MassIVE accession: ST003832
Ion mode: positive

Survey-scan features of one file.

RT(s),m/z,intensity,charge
996,156.991,4.1e4,-
1005,235.913,4.6e4,-
1014,146.165,3.3e5,-
1014,176.139,5.9e4,-
1019,72.081,3.0e5,-
1021,145.986,6.6e4,-
1022,146.165,3.2e5,-
1024,128.954,3.3e5,-
1028,452.880,4.2e4,-
1030,146.980,4.6e5,-
1031,128.954,3.6e5,-
1031,164.103,2.1e5,1
1031,274.994,6.7e4,-
1031,291.640,4.4e4,-
1031,300.645,4.3e4,-
1036,72.081,3.6e5,-
1038,135.076,1.5e5,-
1038,179.035,7.9e4,-
1042,233.915,5.7e4,-
1050,128.954,4.7e5,-
1052,351.937,8.7e4,-
1053,156.991,4.1e4,-
1053,221.017,3.9e4,-
1059,297.960,7.1e4,-
1059,375.937,6.8e4,-
1061,146.165,4.0e5,-
1063,72.081,3.8e5,-
1072,374.903,1.0e5,-
1075,143.040,1.1e5,-
1075,197.017,7.8e4,-
1077,273.960,5.3e4,-
1080,296.926,7.1e4,-
1081,144.928,2.0e5,-
1081,164.930,6.6e4,-
1083,186.944,1.0e5,1
1083,184.889,7.9e4,-
1083,202.922,6.9e4,-
1084,72.081,4.1e5,-
1084,226.936,7.7e4,-
1084,224.881,7.1e4,-
